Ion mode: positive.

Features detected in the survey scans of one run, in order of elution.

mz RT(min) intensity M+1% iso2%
128.953 1.40 1.2e1 - -
155.019 1.40 1.1e1 - -
247.060 1.40 1.0e1 - -
233.992 1.40 9.1e0 - -
589.076 1.41 1.0e1 - -
161.051 1.41 6.1e0 - -
104.056 1.42 2.0e1 - -
401.951 1.42 9.1e0 - -
147.030 1.42 8.1e0 - -
189.049 1.43 1.6e1 - -
111.019 1.43 1.4e1 - -
256.132 1.43 1.1e1 - -
123.057 1.43 1.1e1 - -
203.068 1.43 5.1e0 - -
308.097 1.44 1.6e1 - -
152.065 1.44 1.5e1 - -
358.960 1.44 9.1e0 - -
155.008 1.45 1.9e1 - -
175.030 1.45 1.6e1 - -
453.001 1.45 1.0e1 - -
393.993 1.45 1.6e1 - -
101.031 1.45 1.1e1 - -
183.972 1.47 5.1e0 - -
601.094 1.48 6.1e0 - -
175.024 1.49 1.8e1 - -
170.022 1.49 8.2e0 - -
139.977 1.49 6.1e0 - -
143.039 1.50 3.1e1 - -
335.959 1.50 2.6e1 - -
104.113 1.50 2.3e1 - -
397.045 1.50 6.5e0 - -
141.025 1.51 3.2e1 - -
222.070 1.51 2.7e1 - -
307.086 1.51 2.7e1 - -
125.029 1.51 2.4e1 - -
405.998 1.51 1.8e1 - -
419.988 1.51 1.0e1 - -
128.036 1.51 6.1e0 - -
171.025 1.51 6.1e0 - -
229.166 1.51 1.0e1 - -
123.009 1.51 8.1e0 - -
113.028 1.52 2.6e1 - -
107.072 1.52 7.1e0 - -
346.887 1.52 6.1e0 - -
157.019 1.54 3.1e1 - -
134.052 1.54 1.2e1 - -
175.034 1.55 1.7e1 - -
291.962 1.55 1.6e1 - -
140.020 1.55 9.8e0 - -
408.015 1.56 1.0e1 - -
135.952 1.56 6.1e0 - -
111.013 1.57 2.6e1 - -
248.039 1.57 1.8e1 - -
431.938 1.57 7.8e0 - -
127.040 1.58 1.2e1 - -
289.988 1.58 9.1e0 - -
116.077 1.58 8.1e0 - -
201.017 1.58 6.1e0 - -
175.028 1.59 1.6e1 - -
115.049 1.59 6.1e0 - -
179.081 1.60 6.1e0 - -
145.047 1.61 7.6e0 - -
138.057 1.61 6.1e0 - -
287.992 1.62 1.4e1 - -
143.961 1.62 1.7e1 - -
148.061 1.62 1.3e1 - -
130.056 1.64 4.2e1 - -
293.586 1.64 7.1e0 - -
348.083 1.65 2.1e1 - -
104.111 1.65 1.9e1 - -
242.992 1.65 1.0e1 - -
337.101 1.66 4.3e1 - -
128.959 1.66 1.8e1 - -
202.957 1.66 9.1e0 - -
145.931 1.66 6.1e0 - -
203.047 1.66 6.1e0 - -
381.084 1.68 2.2e1 - -
322.095 1.68 7.1e0 - -
118.944 1.68 5.8e0 - -
568.139 1.69 1.0e1 - -
147.041 1.69 9.1e0 - -
114.979 1.69 6.1e0 - -
155.003 1.70 2.1e1 - -
348.077 1.71 2.7e1 - -
130.972 1.71 1.5e1 - -
143.038 1.72 1.1e1 - -
102.092 1.73 2.0e1 - -
256.141 1.73 1.8e1 - -
166.068 1.73 2.8e1 - -
139.964 1.73 9.1e0 - -
158.964 1.74 2.3e1 - -
102.095 1.74 1.7e1 - -
115.043 1.75 9.1e0 - -
107.074 1.75 6.6e0 - -
170.085 1.76 1.5e1 - -
121.071 1.78 2.5e1 - -
121.067 1.78 3.0e1 - -
697.095 1.79 2.1e1 - -
143.966 1.79 1.8e1 - -
172.064 1.79 1.6e1 - -
147.048 1.79 1.0e1 - -
242.991 1.79 5.1e0 - -
481.104 1.79 5.1e0 - -
278.575 1.80 3.4e1 - -
538.143 1.80 3.2e1 - -
516.140 1.80 2.0e1 - -
148.065 1.80 1.7e1 - -
172.068 1.80 1.5e1 - -
360.151 1.80 1.2e1 - -
135.945 1.80 5.1e0 - -
556.141 1.81 2.2e1 - -
257.574 1.81 1.2e1 - -
278.580 1.82 1.8e1 - -
124.047 1.82 9.0e0 - -
277.080 1.82 7.1e0 - -
102.098 1.83 2.1e1 - -
114.059 1.84 7.0e0 - -
205.040 1.84 3.8e1 - -
159.036 1.85 1.5e1 - -
103.041 1.85 6.1e0 - -
152.057 1.86 6.1e0 - -
127.039 1.87 5.1e0 - -
119.050 1.88 2.6e1 - -
524.206 1.88 2.6e1 - -
667.081 1.88 2.3e1 - -
538.130 1.89 3.7e1 - -
275.570 1.89 3.7e1 - -
189.964 1.89 2.9e1 17 -
219.139 1.89 2.1e1 - -
381.091 1.89 1.9e1 - -
259.053 1.90 2.1e1 - -
159.032 1.91 2.4e1 - -
549.247 1.91 1.2e1 - -
116.074 1.91 6.1e0 - -
142.056 1.93 3.7e1 - -
242.165 1.93 9.1e0 - -
145.936 1.93 8.6e0 - -
452.015 1.93 5.1e0 - -
130.970 1.94 1.8e1 - -
127.045 1.94 7.2e0 - -
114.970 1.95 8.1e0 - -
349.086 1.96 3.2e1 - -
241.158 2.00 4.4e1 - -
114.977 2.00 7.1e0 - -
182.972 2.00 6.9e0 - -
112.966 2.00 5.8e0 - -
130.057 2.00 8.5e0 - -
107.072 2.00 5.1e0 - -
158.968 2.01 3.8e1 - -
130.972 2.02 2.9e1 - -
116.077 2.02 1.8e1 - -
375.247 2.02 7.1e0 - -
101.057 2.02 5.1e0 - -
258.148 2.03 2.6e1 - -
323.099 2.03 7.1e0 - -
141.049 2.04 5.1e0 - -
133.111 2.05 3.9e1 - -
322.079 2.05 9.1e0 - -
127.046 2.05 8.1e0 - -
116.072 2.06 2.2e1 - -
201.018 2.06 1.0e1 - -
100.516 2.06 5.1e0 - -
421.130 2.08 8.1e0 - -
165.058 2.08 7.1e0 - -
111.024 2.09 1.1e1 - -
130.975 2.10 3.0e1 - -
182.989 2.11 1.0e1 - -
191.956 2.11 6.1e0 - -
145.939 2.14 9.1e0 - -
129.021 2.17 5.1e0 - -
145.053 2.18 1.1e1 - -
143.966 2.18 8.5e0 - -
155.008 2.21 2.8e1 - -
102.095 2.21 2.4e1 - -
120.088 2.22 6.1e0 - -
185.987 2.23 1.7e1 - -
173.084 2.23 1.5e1 - -
151.105 2.23 1.4e1 - -
142.975 2.23 9.1e0 - -
412.045 2.24 8.1e0 - -
179.080 2.26 1.2e1 - -
160.081 2.27 4.6e1 - -
144.997 2.27 5.1e0 - -
203.148 2.27 4.4e1 - -
159.963 2.27 7.6e0 - -
258.890 2.28 1.0e1 - -
139.993 2.28 5.1e0 - -
166.089 2.29 9.1e0 - -
107.072 2.29 8.1e0 - -
112.020 2.29 5.1e0 - -
112.964 2.30 6.1e0 - -
195.925 2.30 4.9e0 - -
375.214 2.31 7.1e0 - -
145.941 2.33 9.1e0 - -
388.224 2.33 1.9e1 - -
117.941 2.34 7.1e0 - -
145.934 2.37 8.3e0 - -
111.974 2.37 8.1e0 - -
202.961 2.37 5.1e0 - -
130.968 2.38 2.2e1 - -
215.142 2.38 1.7e1 - -
186.961 2.38 1.5e1 - -
145.963 2.38 7.1e0 - -
128.957 2.39 3.0e1 - -
115.966 2.39 8.1e0 - -
111.025 2.40 1.2e1 - -
201.011 2.41 1.0e1 - -
179.056 2.42 1.2e1 - -
300.180 2.43 1.2e1 - -
111.991 2.43 7.1e0 - -
155.006 2.44 3.6e1 - -
169.986 2.44 6.1e0 - -
156.014 2.45 5.1e0 - -
100.509 2.46 5.1e0 - -
443.170 2.49 1.5e1 - -
116.075 2.50 8.1e0 - -
320.173 2.51 6.1e0 - -
112.020 2.52 8.1e0 - -
183.004 2.52 7.1e0 - -
245.013 2.53 8.1e0 - -
131.056 2.55 3.4e1 - -
188.040 2.57 2.4e1 - -
111.024 2.58 2.0e1 - -
115.964 2.59 7.1e0 - -
137.064 2.60 3.4e1 - -
344.094 2.60 2.6e1 - -
115.981 2.60 4.5e0 - -
311.134 2.60 1.7e1 - -
142.969 2.60 8.1e0 - -
159.971 2.60 7.1e0 - -
368.100 2.61 4.3e1 - -
434.163 2.61 3.9e1 - -
186.966 2.61 1.6e1 - -
215.152 2.62 5.4e0 - -
139.021 2.64 4.8e0 - -
142.964 2.65 9.1e0 - -
143.964 2.65 8.1e0 - -
145.931 2.65 6.4e0 - -
405.134 2.65 5.1e0 - -
130.972 2.66 3.2e1 - -
186.961 2.66 1.4e1 - -
182.992 2.66 9.1e0 - -
123.049 2.67 1.8e1 - -
449.228 2.67 5.1e0 - -
145.938 2.69 1.2e1 - -
242.106 2.71 1.2e1 - -
130.971 2.72 2.9e1 - -
494.234 2.72 1.1e1 - -
111.020 2.73 1.9e1 - -
173.137 2.73 9.1e0 - -
128.956 2.74 3.8e1 - -
331.211 2.74 1.2e1 - -
110.021 2.74 9.1e0 - -
177.055 2.76 8.9e0 - -
201.016 2.78 1.7e1 - -
350.028 2.79 8.1e0 - -
100.513 2.80 7.8e0 - -
169.978 2.80 6.4e0 - -
143.117 2.80 5.1e0 - -
111.025 2.81 1.8e1 - -
114.975 2.81 9.1e0 - -
149.963 2.84 6.1e0 - -
159.032 2.86 2.3e1 - -
201.008 2.86 1.3e1 - -
117.961 2.87 8.0e0 - -
115.968 2.88 8.5e0 - -
156.968 2.88 4.9e0 - -
128.954 2.90 3.0e1 - -
335.124 2.93 3.2e1 - -
135.104 2.93 3.1e1 - -
342.220 2.93 2.1e1 - -
114.974 2.94 1.6e1 - -
111.023 2.95 1.9e1 - -
158.012 2.97 1.2e1 - -
185.991 2.98 1.5e1 - -
145.070 2.98 8.4e0 - -
235.070 2.99 2.2e1 - -
115.968 2.99 1.1e1 - -
130.970 2.99 3.4e1 - -
155.007 3.00 3.0e1 - -
112.966 3.02 1.0e1 - -
114.978 3.03 9.1e0 - -
262.143 3.04 1.4e1 - -
184.984 3.04 6.1e0 - -
159.973 3.04 8.1e0 - -
757.157 3.06 8.1e0 - -
275.116 3.08 1.5e1 - -
253.130 3.09 3.0e1 - -
182.980 3.09 1.3e1 - -
100.512 3.09 7.1e0 - -
140.009 3.09 5.1e0 - -
231.175 3.10 3.0e1 - -
186.964 3.10 1.7e1 - -
149.952 3.10 9.1e0 - -
359.195 3.10 6.1e0 - -
116.070 3.11 6.3e0 - -
239.155 3.11 5.1e0 - -
128.955 3.15 3.1e1 - -
110.020 3.15 1.2e1 - -
117.964 3.18 6.1e0 - -
258.896 3.19 5.1e0 - -
139.962 3.20 7.1e0 - -
128.960 3.22 2.8e1 - -
140.047 3.22 1.9e1 - -
158.091 3.23 7.1e0 - -
112.015 3.23 6.1e0 - -
110.018 3.23 6.1e0 - -
787.188 3.24 2.0e1 - -
126.961 3.24 5.1e0 - -
155.007 3.25 3.2e1 - -
115.969 3.25 9.9e0 - -
201.012 3.26 1.6e1 - -
100.508 3.26 8.1e0 - -
111.987 3.26 6.3e0 - -
117.944 3.27 6.6e0 - -
139.972 3.29 9.1e0 - -
159.964 3.29 6.1e0 - -
151.040 3.29 5.1e0 - -
171.071 3.32 1.5e1 - -
625.117 3.32 7.1e0 - -
128.956 3.33 3.3e1 - -
321.140 3.33 2.4e1 - -
201.016 3.33 1.7e1 - -
604.179 3.35 2.1e1 - -
155.004 3.37 3.1e1 - -
442.129 3.37 8.1e0 - -
114.972 3.37 1.2e1 - -
171.149 3.37 5.1e0 - -
102.095 3.39 3.1e1 - -
568.129 3.40 1.1e1 - -
121.124 3.40 5.1e0 - -
182.989 3.41 1.8e1 - -
201.009 3.41 1.5e1 - -
139.969 3.42 7.1e0 - -
107.073 3.43 6.1e0 - -
128.958 3.46 3.2e1 - -
154.980 3.46 1.1e1 - -
142.963 3.46 1.0e1 - -
115.968 3.47 1.5e1 - -
185.983 3.49 1.5e1 - -
149.960 3.50 7.1e0 - -
112.019 3.51 1.0e1 - -
341.145 3.52 9.1e0 - -
100.511 3.52 8.1e0 - -
111.970 3.52 7.9e0 - -
130.970 3.53 3.4e1 - -
236.938 3.53 5.1e0 - -
110.022 3.53 1.0e1 - -
155.002 3.56 3.0e1 - -
110.020 3.56 1.0e1 - -
201.011 3.57 1.8e1 - -
114.978 3.58 9.1e0 - -
147.053 3.59 6.1e0 - -
634.061 3.60 3.3e1 - -
636.101 3.61 1.3e1 - -
694.086 3.62 2.3e1 - -
564.153 3.62 1.7e1 - -
130.161 3.64 1.7e1 - -
102.094 3.64 2.5e1 - -
295.170 3.66 1.7e1 - -
155.011 3.67 2.9e1 - -
186.967 3.67 2.1e1 - -
147.050 3.69 2.1e1 - -
171.990 3.69 7.1e0 - -
111.024 3.70 2.0e1 - -
401.169 3.70 3.9e1 - -
100.512 3.70 9.1e0 - -
774.197 3.70 8.1e0 - -
139.021 3.70 6.1e0 - -
201.010 3.72 1.8e1 - -
114.976 3.73 1.1e1 - -
111.020 3.74 2.6e1 - -
185.988 3.75 1.4e1 - -
110.024 3.75 1.0e1 - -
110.019 3.75 1.0e1 - -
115.970 3.76 9.1e0 - -
139.959 3.76 6.1e0 - -
128.956 3.77 4.1e1 - -
158.010 3.78 1.4e1 - -
460.118 3.78 6.1e0 - -
117.968 3.78 5.1e0 - -
130.974 3.79 2.7e1 - -
634.550 3.80 8.1e0 - -
1162.306 3.81 4.4e1 - -
681.077 3.81 3.5e1 - -
582.860 3.81 1.7e1 - -
195.068 3.81 1.2e1 - -
111.982 3.81 1.1e1 - -
564.139 3.81 1.8e1 - -
318.215 3.81 1.4e1 - -
107.071 3.82 5.1e0 - -
182.990 3.83 1.3e1 - -
598.150 3.83 1.1e1 - -
393.221 3.84 2.6e1 - -
114.979 3.84 1.3e1 - -
409.189 3.85 2.4e1 - -
604.149 3.85 1.3e1 - -
619.101 3.86 1.8e1 - -
340.067 3.86 7.3e0 - -
607.596 3.86 2.3e1 - -
